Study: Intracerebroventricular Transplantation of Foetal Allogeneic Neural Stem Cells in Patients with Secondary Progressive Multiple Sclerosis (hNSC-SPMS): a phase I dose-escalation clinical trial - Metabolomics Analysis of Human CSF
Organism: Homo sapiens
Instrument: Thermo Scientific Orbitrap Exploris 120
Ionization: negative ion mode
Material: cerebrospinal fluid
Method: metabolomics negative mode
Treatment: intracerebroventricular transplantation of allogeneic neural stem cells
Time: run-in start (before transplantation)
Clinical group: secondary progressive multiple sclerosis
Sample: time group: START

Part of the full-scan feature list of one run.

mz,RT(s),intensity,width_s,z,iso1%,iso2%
523.0618,177,8.4e4,2,-,-,-
469.2830,177,7.7e4,5,-,-,-
857.0929,177,6.1e5,2,1,64,89
821.1166,177,5.2e5,2,1,59,59
815.1388,177,1.7e5,3,1,37,-
723.1071,177,1.2e5,2,1,55,-
525.2011,177,9.0e4,6,-,-,-
147.0187,177,6.8e4,5,-,-,-
75.0088,177,6.4e4,3,-,-,-
475.1318,178,1.4e6,2,1,29,20
511.1083,178,7.9e5,1,1,31,58
535.1530,178,4.9e5,2,1,38,20
538.1274,178,1.9e5,1,-,-,-
884.1119,178,1.8e5,2,1,73,-
424.0738,178,6.2e4,5,-,-,-
367.2618,178,1.0e6,6,-,-,-
806.1053,178,9.8e4,7,-,-,-
194.9059,178,9.2e4,5,-,-,-
168.9894,178,7.2e4,6,-,-,-
224.8036,178,6.5e4,6,-,-,-
65.0145,178,8.1e5,3,-,-,-
136.8633,178,3.8e5,21,-,-,-
146.0347,178,9.5e4,2,-,-,-
279.1637,178,7.5e4,6,-,-,-
112.9993,178,7.3e4,5,-,-,-
653.1437,179,1.7e5,5,-,-,-
655.1410,179,7.1e4,4,-,-,-
153.8686,179,6.9e4,1,-,-,-
956.1211,179,6.7e4,5,-,-,-
729.1780,179,1.2e6,4,1,63,46
597.1174,179,5.1e5,4,1,33,-
423.0740,179,2.3e5,7,-,-,-
726.1782,179,2.3e5,4,1,71,46
802.1087,179,1.7e5,4,-,-,-
300.0259,179,1.2e5,3,-,-,-
726.1432,179,1.1e5,4,1,55,-
707.0768,179,1.1e5,3,-,-,-
504.1217,179,1.1e5,5,-,-,-
505.0515,179,1.1e5,5,-,-,-
463.0961,179,1.0e5,2,-,-,-
392.3171,179,1.0e5,5,-,-,-
669.2985,179,8.7e4,6,-,-,-
519.1036,179,8.6e4,5,-,-,-
301.0232,179,8.3e4,4,-,-,-
653.0889,179,7.5e4,5,-,-,-
773.2043,179,7.1e4,4,-,-,-
516.3912,179,7.1e4,3,-,-,-
587.1065,179,6.7e4,1,-,-,-
371.0659,179,1.1e6,2,1,19,15
721.1283,179,9.6e5,2,1,57,70
749.1664,179,5.5e5,5,1,39,14
445.0847,179,4.6e5,2,1,31,16
748.1464,179,3.5e5,2,-,-,-
749.1471,179,3.1e5,1,-,-,-
725.1232,179,2.1e5,1,-,-,-
953.1230,179,1.5e5,7,-,-,-
241.0389,179,1.5e5,2,-,-,-
418.3441,179,1.1e5,7,-,-,-
751.1447,179,7.2e4,1,-,-,-
810.1627,179,6.4e4,2,-,-,-
401.2908,179,1.2e5,3,-,-,-
507.0853,179,8.0e4,2,-,-,-
415.3066,180,1.3e6,3,1,27,5
391.2621,180,4.2e5,3,1,25,38
209.0127,180,2.9e5,2,-,-,-
425.0711,180,1.2e5,6,-,-,-
225.0077,180,1.1e5,7,-,-,-
431.0689,180,1.0e5,2,-,-,-
576.1060,180,7.4e4,3,-,-,-
748.1665,180,1.2e6,4,-,-,-
391.3060,180,8.2e5,7,-,-,-
267.2330,180,7.4e5,3,1,13,-
801.1080,180,2.3e5,4,-,-,-
160.9371,180,9.4e4,4,-,-,-
733.1751,180,7.5e4,4,-,-,-
449.0608,180,7.4e4,5,-,-,-
597.5283,180,7.2e4,4,-,-,-
760.1706,180,6.5e4,2,-,-,-
351.2029,180,6.3e4,3,-,-,-
134.8947,180,1.2e6,8,-,-,-
118.9269,180,9.3e5,6,-,-,-
725.1426,180,3.1e5,4,-,-,-
160.9115,180,6.4e4,5,-,-,-
797.1455,181,1.0e5,2,-,-,-
654.1439,181,9.1e4,5,-,-,-
580.0709,181,6.8e4,1,-,-,-
796.1471,181,6.7e4,2,-,-,-
357.0139,181,1.1e5,2,-,-,-
869.1649,181,7.7e4,3,-,-,-
171.8318,181,6.4e4,4,-,-,-
311.9814,181,6.2e4,4,-,-,-
403.3065,181,6.2e5,1,1,32,-
857.0931,181,4.7e5,2,1,72,91
379.2621,181,2.9e5,1,-,-,-
93.0207,181,1.4e5,7,-,-,-
381.2592,181,8.3e4,1,-,-,-
343.1709,181,8.0e4,2,-,-,-
862.0887,181,7.8e4,4,-,-,-
727.0741,182,1.5e5,2,1,71,-
158.9118,182,7.4e4,5,-,-,-
